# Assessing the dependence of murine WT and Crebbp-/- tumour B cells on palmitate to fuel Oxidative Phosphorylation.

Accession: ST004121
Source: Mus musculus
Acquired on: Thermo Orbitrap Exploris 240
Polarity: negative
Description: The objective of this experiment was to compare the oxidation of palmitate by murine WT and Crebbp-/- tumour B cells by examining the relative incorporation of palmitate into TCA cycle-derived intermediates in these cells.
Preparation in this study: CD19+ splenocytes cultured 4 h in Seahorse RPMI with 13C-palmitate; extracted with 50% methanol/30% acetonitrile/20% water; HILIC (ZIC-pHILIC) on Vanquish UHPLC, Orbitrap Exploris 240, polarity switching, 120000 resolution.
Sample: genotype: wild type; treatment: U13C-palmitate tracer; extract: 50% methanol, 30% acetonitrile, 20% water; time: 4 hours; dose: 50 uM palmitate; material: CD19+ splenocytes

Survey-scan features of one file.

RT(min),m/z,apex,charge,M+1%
15.20,188.939,2.6e7,1,2
15.20,100.986,1.8e7,-,-
15.20,268.924,1.7e7,1,3
15.20,347.886,1.5e7,1,5
15.20,367.882,1.3e7,-,-
15.20,166.957,1.1e7,-,-
15.20,184.968,1.1e7,1,3
15.20,312.914,1.1e7,1,3
15.20,506.832,9.5e6,1,6
15.20,612.796,9.4e6,1,10
15.20,824.725,5.3e6,1,11
15.20,546.825,5.1e6,1,6
15.20,144.975,4.0e6,1,2
15.20,665.779,2.5e6,1,12
15.20,685.774,1.8e6,-,-
15.20,632.793,1.6e6,1,11
15.20,96.988,1.5e6,-,-
15.20,401.369,1.3e6,-,-
15.20,348.387,1.1e6,2,66
15.20,80.965,9.4e5,-,-
15.20,204.971,8.9e5,-,-
15.20,400.861,7.7e5,-,-
15.20,480.853,7.3e5,-,-
15.20,683.439,7.0e5,-,-
15.21,140.978,1.0e7,1,2
15.21,202.079,4.3e6,1,15
15.21,718.761,3.0e6,1,12
15.21,80.012,3.0e6,-,-
15.21,738.756,1.2e6,1,14
15.21,453.850,1.1e6,-,-
15.21,771.743,1.0e6,1,17
15.21,91.022,6.9e5,-,-
15.23,400.868,4.3e7,1,5
15.23,440.860,1.5e7,1,5
15.23,206.950,7.8e6,1,3
15.23,579.811,1.5e6,-,-
15.23,368.384,1.2e6,2,50
15.24,122.968,2.6e7,-,-
15.24,100.986,1.7e7,1,1
15.24,559.814,2.2e6,-,-
15.24,202.953,2.1e6,-,-
15.24,484.850,1.8e6,-,-
15.24,228.929,1.6e6,-,-
15.24,654.788,8.5e5,1,19
15.24,601.806,6.8e5,-,-
15.26,80.012,2.8e6,1,3
15.26,378.886,8.7e5,-,-
15.27,80.965,1.1e6,-,-
15.29,122.968,2.1e7,-,-
15.35,163.062,1.2e6,-,-
15.43,163.062,1.0e6,-,-
15.44,100.986,4.1e6,-,-
15.44,408.855,6.6e5,1,9
15.47,416.842,1.3e6,1,5
15.47,350.870,9.2e5,1,4
15.49,244.906,1.3e6,1,3
15.49,310.878,1.0e6,1,5
15.51,204.913,1.4e6,1,2
15.51,432.816,8.3e5,1,7
15.51,178.934,7.3e5,-,-
15.52,116.960,2.6e6,-,-
15.52,95.986,1.7e6,-,-
15.52,139.976,7.9e5,-,-
15.54,220.887,1.8e6,-,-
15.54,138.942,9.7e5,-,-
15.54,326.852,8.4e5,1,4
15.55,260.880,1.1e6,1,3
15.58,138.942,1.0e6,-,-
15.58,342.825,7.8e5,1,4
15.60,116.960,4.1e6,-,-
15.60,95.986,2.6e6,1,3
15.60,220.887,2.2e6,1,3
15.60,236.861,1.5e6,1,2
15.62,72.970,1.5e6,-,-
15.62,139.976,1.2e6,-,-
15.63,116.960,4.1e6,1,1
15.63,160.949,2.2e6,1,2
15.63,276.854,9.5e5,1,3
15.63,358.799,6.8e5,1,3
15.63,198.905,6.7e5,1,4
15.74,94.981,1.6e6,-,-
15.82,80.965,8.8e5,-,-
15.85,166.054,1.6e6,-,-
15.92,94.981,1.7e6,-,-
15.95,166.054,1.7e6,-,-
15.95,80.965,8.5e5,-,-
16.23,163.062,9.0e5,-,-
16.26,94.981,1.7e6,-,-
16.29,166.054,2.0e6,-,-
16.31,80.965,8.6e5,-,-
16.34,166.054,2.1e6,-,-
16.57,166.054,2.1e6,-,-
16.57,116.929,8.6e5,-,-
16.67,116.929,1.0e6,-,-
16.69,194.906,9.8e5,-,-
16.70,80.965,8.5e5,-,-
16.72,94.981,1.6e6,-,-
16.82,163.062,8.9e5,-,-
16.85,166.054,2.1e6,-,-
16.91,163.062,8.7e5,-,-
17.06,94.981,1.6e6,-,-
17.08,166.054,2.2e6,-,-
17.09,80.965,8.7e5,-,-
17.26,80.965,8.5e5,-,-
17.31,163.062,8.7e5,-,-
17.34,94.981,1.6e6,-,-
17.44,94.981,1.5e6,-,-
17.55,94.981,1.5e6,-,-
17.59,80.965,8.6e5,-,-
17.77,94.981,1.4e6,-,-
17.82,94.981,1.5e6,-,-
17.90,163.062,8.7e5,-,-
17.92,94.981,1.5e6,-,-
18.11,94.981,1.4e6,-,-
18.13,163.062,8.6e5,-,-
18.21,116.929,7.0e5,-,-
18.24,94.981,1.4e6,-,-
18.29,163.062,8.5e5,-,-
18.41,80.965,8.9e5,-,-
18.44,163.062,8.2e5,-,-
18.46,94.981,1.4e6,-,-
18.51,94.981,1.3e6,-,-
18.58,163.062,8.1e5,-,-
18.64,94.981,1.3e6,-,-
18.69,163.062,8.0e5,-,-
18.87,80.965,9.4e5,-,-
18.89,163.062,7.7e5,-,-
18.92,94.981,1.2e6,-,-
18.96,163.062,7.9e5,-,-
19.07,89.024,6.8e5,-,-
19.12,94.981,2.0e6,-,-
19.15,172.958,6.8e5,-,-
19.23,94.981,2.0e6,-,-
19.25,166.054,3.9e6,-,-
19.25,80.965,1.1e6,-,-
19.26,186.104,1.0e6,-,-
19.26,81.046,8.7e5,-,-
19.26,172.958,8.5e5,-,-
19.28,149.108,6.7e5,-,-
19.29,135.093,1.8e6,-,-
19.31,80.965,1.0e6,-,-
19.31,194.906,9.5e5,-,-
19.36,166.054,4.0e6,-,-
19.36,94.981,1.9e6,-,-
19.36,163.062,1.1e6,-,-
19.37,172.958,9.5e5,-,-
19.42,80.965,1.1e6,-,-
19.45,81.046,2.0e6,-,-
19.47,94.981,1.9e6,1,1
19.48,163.062,1.2e6,-,-
19.52,94.981,1.7e6,-,-
19.53,81.046,2.1e6,-,-
19.56,163.062,1.2e6,-,-
19.63,80.965,1.0e6,-,-
19.66,166.054,3.8e6,-,-
19.71,94.981,1.6e6,-,-
19.72,166.054,4.0e6,-,-
19.85,81.046,2.1e6,-,-
19.88,135.093,2.0e6,-,-
19.90,80.965,9.7e5,-,-
19.97,163.062,1.3e6,-,-
20.04,81.046,2.4e6,-,-
20.04,135.093,2.2e6,-,-
20.10,94.981,1.7e6,-,-
20.13,94.981,1.7e6,-,-
20.16,166.054,4.5e6,-,-
20.16,81.046,2.5e6,-,-
20.16,80.965,9.4e5,-,-
20.23,166.054,4.7e6,-,-
20.23,94.981,1.8e6,-,-
20.24,81.046,2.6e6,-,-
20.24,149.108,8.2e5,-,-
20.29,135.093,2.4e6,-,-
20.32,186.104,9.6e5,-,-
20.34,94.981,1.7e6,-,-
20.34,149.108,8.0e5,-,-
20.38,166.054,4.8e6,-,-
20.38,94.981,1.7e6,-,-
20.40,80.965,9.8e5,-,-
20.42,135.093,2.3e6,-,-
20.43,149.108,8.2e5,-,-
20.56,157.123,1.2e6,-,-
20.57,81.046,2.6e6,-,-
20.57,94.981,1.7e6,-,-
20.59,200.119,6.6e5,-,-
20.62,81.046,2.6e6,-,-
20.68,80.965,1.0e6,-,-
20.73,186.104,9.8e5,-,-
20.76,163.062,1.4e6,-,-
20.79,166.054,5.2e6,-,-
20.79,94.981,1.6e6,-,-
20.79,80.965,9.6e5,-,-
20.81,135.093,2.3e6,-,-
20.87,80.965,9.6e5,-,-
20.90,186.104,9.6e5,-,-
20.92,81.046,2.6e6,-,-
21.04,135.093,2.2e6,-,-
21.06,81.046,2.5e6,-,-
21.11,94.981,1.5e6,-,-
21.11,80.965,1.0e6,-,-
21.14,166.054,5.2e6,-,-
21.18,81.046,2.3e6,-,-
21.22,166.054,5.4e6,-,-
21.29,81.046,2.4e6,-,-
21.31,94.981,1.5e6,-,-
21.31,80.965,1.0e6,-,-
21.33,81.046,2.5e6,-,-
21.34,166.054,5.5e6,-,-
21.36,81.046,2.3e6,-,-
21.47,81.046,2.3e6,-,-
21.50,166.054,5.5e6,-,-
21.50,94.981,1.4e6,-,-
21.56,80.965,1.0e6,-,-
21.62,163.062,1.4e6,-,-
21.69,81.046,2.3e6,-,-
21.69,80.965,1.0e6,-,-
21.70,166.054,5.6e6,-,-
21.80,186.104,8.8e5,-,-
21.81,169.098,6.6e5,-,-
21.83,166.054,5.6e6,-,-
21.86,81.046,2.2e6,-,-
21.86,80.965,1.1e6,-,-
21.89,186.104,8.8e5,-,-
22.00,80.965,1.0e6,-,-
22.06,186.104,9.0e5,-,-
22.11,80.965,1.1e6,-,-
22.13,81.046,2.2e6,-,-
22.16,166.054,5.7e6,-,-
22.25,81.046,2.1e6,-,-
22.27,166.054,5.7e6,-,-
22.30,80.965,1.1e6,-,-
22.35,166.054,5.7e6,-,-
22.36,94.981,1.2e6,-,-
22.38,81.046,2.0e6,-,-
22.41,81.046,2.2e6,-,-
22.41,186.104,8.8e5,-,-
22.44,81.046,2.1e6,-,-
22.44,94.981,1.2e6,-,-
22.47,80.965,1.1e6,-,-
22.49,169.098,6.7e5,-,-
22.50,81.046,2.1e6,-,-
22.57,80.965,1.1e6,-,-
22.64,166.054,6.0e6,-,-
22.72,169.098,6.8e5,-,-
22.77,186.104,8.7e5,-,-
22.82,166.054,6.0e6,-,-
22.82,80.965,1.1e6,-,-
22.86,166.054,6.1e6,-,-
22.91,80.965,1.1e6,-,-
22.96,81.046,2.1e6,-,-
22.97,94.981,1.0e6,-,-
